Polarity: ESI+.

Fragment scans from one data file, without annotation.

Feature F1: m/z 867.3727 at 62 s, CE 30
- >10%: 453.1677
- <10%: 437.1943

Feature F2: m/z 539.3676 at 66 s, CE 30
- >10%: 210.1101; 238.1049; 192.0995; 350.2297
- <10%: 306.2399; 194.1155; 59.0611; 119.0857

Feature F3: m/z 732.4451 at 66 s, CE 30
- >10%: 437.1934
- <10%: 318.2398

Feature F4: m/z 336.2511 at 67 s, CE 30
- >10%: 336.2509
- <10%: 84.0610; 84.0642; 319.2278

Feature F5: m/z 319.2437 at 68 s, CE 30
- >10%: 319.2437
- <10%: 302.2476; 257.2669; 88.0763; 271.2824; 89.0797

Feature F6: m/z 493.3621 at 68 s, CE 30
- >10%: 220.1309; 206.1152; 318.2402
- <10%: 234.1466; 293.2199; 493.3628; 196.0950; 447.3546; 279.2048; 248.1620

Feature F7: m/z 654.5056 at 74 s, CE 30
- >10%: 154.1227; 341.2433; 171.1492; 323.2328
- <10%: 109.1015; 305.2222; 170.1175; 153.1385; 306.2065; 140.1071

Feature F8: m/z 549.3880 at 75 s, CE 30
- >10%: 220.1308; 81.0191; 238.1049; 549.3885; 207.1230; 206.1152; 164.0683; 318.2401; 252.1205; 194.1153

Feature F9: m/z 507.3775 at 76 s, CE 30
- >10%: 220.1308; 318.2401; 206.1152
- <10%: 307.2352; 210.1098; 461.3705; 81.0190; 248.1619; 320.2553; 234.1463

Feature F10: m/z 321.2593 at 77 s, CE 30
- >10%: 321.2594
- <10%: 80.3134; 304.2342

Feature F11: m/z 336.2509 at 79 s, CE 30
- >10%: 220.1308; 336.2506; 81.0191; 206.1152; 94.0269; 318.2402; 165.1124
- <10%: 194.1150; 180.0993; 108.0422

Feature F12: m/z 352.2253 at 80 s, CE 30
- >10%: 88.0687; 352.2289

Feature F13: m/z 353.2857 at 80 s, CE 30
- >10%: 353.2856
- <10%: 303.4934

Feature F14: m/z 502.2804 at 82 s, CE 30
- >10%: 119.0858; 457.2221
- <10%: 502.2802; 135.0805; 129.0547; 111.0444; 189.0758; 69.0342; 107.0858

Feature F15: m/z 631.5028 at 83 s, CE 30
- >10%: 318.2410
- <10%: 336.2515; 206.1157

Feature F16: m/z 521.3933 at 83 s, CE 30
- >10%: 220.1308; 318.2403
- <10%: 206.1152; 234.1463; 521.3915; 248.1625; 224.1258; 321.2514; 475.3851; 81.0191

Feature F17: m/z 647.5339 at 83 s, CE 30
- >10%: 352.2827; 318.2408

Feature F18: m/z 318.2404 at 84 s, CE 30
- >10%: 318.2403
- <10%: 79.5585

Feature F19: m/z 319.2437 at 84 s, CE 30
- >10%: 319.2436
- <10%: 303.4956; 79.8094

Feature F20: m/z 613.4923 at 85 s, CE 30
- >10%: 318.2407

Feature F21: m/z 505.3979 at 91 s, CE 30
- >10%: 505.3973; 473.3713
- <10%: 220.1305; 210.1101; 208.0947; 318.2399; 180.0991; 320.2556; 206.1150; 305.2194

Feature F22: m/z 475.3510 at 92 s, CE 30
- >10%: 196.0944; 475.3504
- <10%: 302.2455; 210.1101

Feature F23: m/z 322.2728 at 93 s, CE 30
- >10%: 322.2718
- <10%: 305.2476; 95.0859; 93.0706; 67.0548; 81.0705; 71.0864; 130.1064

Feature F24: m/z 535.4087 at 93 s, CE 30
- >10%: 206.1152; 220.1307; 318.2400; 335.2664; 248.1622; 81.0191; 236.1044; 321.2507; 238.1412; 535.4104

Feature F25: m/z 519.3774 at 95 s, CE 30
- >10%: 220.1308; 318.2399
- <10%: 206.1153; 210.1100; 335.2305; 320.2562; 349.2462; 519.3777; 489.3658; 234.1463

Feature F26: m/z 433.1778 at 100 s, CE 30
- >10%: 119.0858
- <10%: 433.1779; 91.0548

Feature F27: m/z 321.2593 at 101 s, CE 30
- >10%: 321.2592
- <10%: 80.3132

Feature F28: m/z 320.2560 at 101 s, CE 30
- >10%: 320.2557
- <10%: 80.0625

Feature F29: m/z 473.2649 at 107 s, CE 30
- >10%: 59.0611

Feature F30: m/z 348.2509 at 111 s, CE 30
- >10%: 302.2450; 348.2505

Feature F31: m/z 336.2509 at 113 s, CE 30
- >10%: 336.2507; 220.1308; 206.1152; 81.0191; 94.0269
- <10%: 318.2400; 180.0997; 165.1124; 151.0967; 108.0423

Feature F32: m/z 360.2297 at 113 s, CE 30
- >10%: 259.1091; 203.0466; 315.1714; 57.0706
- <10%: 360.2289; 207.9571; 181.2256; 255.7615

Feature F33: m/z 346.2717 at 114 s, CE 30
- >10%: 346.2716
- <10%: 346.2330; 346.3237; 346.3318

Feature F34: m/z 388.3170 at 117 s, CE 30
- >10%: 59.0611

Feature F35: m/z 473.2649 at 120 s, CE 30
- >10%: 59.0611

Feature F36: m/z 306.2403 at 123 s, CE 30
- >10%: 306.2401
- <10%: 81.0704; 289.2527; 95.0860; 109.1014; 123.1168; 107.0860; 271.2424; 135.1167; 67.0548

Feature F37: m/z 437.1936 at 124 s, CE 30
- >10%: 437.1933
- <10%: 109.2960; 303.1202; 62.0487

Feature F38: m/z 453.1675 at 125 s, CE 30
- >10%: 453.1674
- <10%: 97.1065; 68.0037; 77.0870; 58.9557; 69.0017

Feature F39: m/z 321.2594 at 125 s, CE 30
- >10%: 321.2592
- <10%: 304.2350; 109.1014; 95.0494; 57.0706; 95.0860; 67.0548; 81.0704; 121.1019; 119.0853

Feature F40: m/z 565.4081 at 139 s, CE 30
- >10%: 253.1778; 209.1881; 365.3030; 309.2404; 391.2825; 465.3560; 279.1568; 116.0709
- <10%: 94.1252; 164.1665

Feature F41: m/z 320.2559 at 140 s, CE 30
- >10%: 320.2559
- <10%: 80.0625

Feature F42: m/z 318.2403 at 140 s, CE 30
- >10%: 318.2401

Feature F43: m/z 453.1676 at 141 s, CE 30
- >10%: 453.1672
- <10%: 425.8052; 235.2205; 222.1301; 253.1099; 81.0905

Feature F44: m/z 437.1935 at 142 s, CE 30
- >10%: 437.1933
- <10%: 303.1194

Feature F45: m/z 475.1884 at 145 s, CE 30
- >10%: 119.0858
- <10%: 475.1882; 91.0548; 133.0650

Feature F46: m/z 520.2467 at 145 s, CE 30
- >10%: 119.0857; 475.1878
- <10%: 520.2461; 133.0649

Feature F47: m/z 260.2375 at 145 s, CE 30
- >10%: 260.2371
- <10%: 133.0886; 65.0581; 65.0603

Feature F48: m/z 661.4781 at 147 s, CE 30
- >10%: 220.1307; 661.4752; 194.1151; 234.1100; 180.0994; 318.2401; 206.1151; 334.2350; 366.2252; 364.2091

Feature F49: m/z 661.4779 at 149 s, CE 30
- >10%: 220.1308; 194.1152; 248.1256; 661.4734; 318.2404; 81.0191; 206.1152
- <10%: 248.1620; 364.2095; 94.0267

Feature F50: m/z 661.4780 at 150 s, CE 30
- >10%: 220.1307; 194.1151; 248.1256; 318.2401; 661.4733; 206.1152
- <10%: 81.0191; 248.1619; 94.0268; 364.2094

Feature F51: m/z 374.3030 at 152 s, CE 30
- >10%: 374.3030
- <10%: 303.4977; 207.9649

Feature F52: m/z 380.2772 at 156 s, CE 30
- >10%: 222.1464; 81.0191; 94.0268; 193.1437; 208.1306; 238.1413; 150.0889; 178.1200; 136.0734; 108.0423

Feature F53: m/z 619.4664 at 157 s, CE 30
- >10%: 220.1306; 194.1151; 206.1151; 223.1177; 180.0993; 365.2410; 150.0890; 322.1988; 350.2299; 619.4661

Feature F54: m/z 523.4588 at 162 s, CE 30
- >10%: 59.0611
- <10%: 256.2634; 268.2633; 433.3790

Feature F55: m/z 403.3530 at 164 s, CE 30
- >10%: 129.0183; 185.0807; 157.0131; 259.1538; 139.0025; 217.0342; 213.0757
- <10%: 273.0965; 111.0078; 61.0290

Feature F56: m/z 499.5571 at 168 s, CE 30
- >10%: 68.9876; 156.1574; 251.1411; 316.1088; 209.0026; 300.1380; 361.7977; 59.0018; 418.4832; 76.9121

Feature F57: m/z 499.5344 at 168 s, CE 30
- >10%: 460.4219; 68.9963; 166.1133; 258.9365; 493.8969; 238.1736; 167.1060; 59.8887

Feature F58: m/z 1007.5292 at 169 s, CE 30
- >10%: 523.2468

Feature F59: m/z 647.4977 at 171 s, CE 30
- >10%: 220.1307; 647.4990; 334.2344; 236.1254; 194.1150; 251.1490; 366.2312; 350.2300; 338.2364; 318.2403

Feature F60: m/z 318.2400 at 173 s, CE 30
- >10%: 318.2400
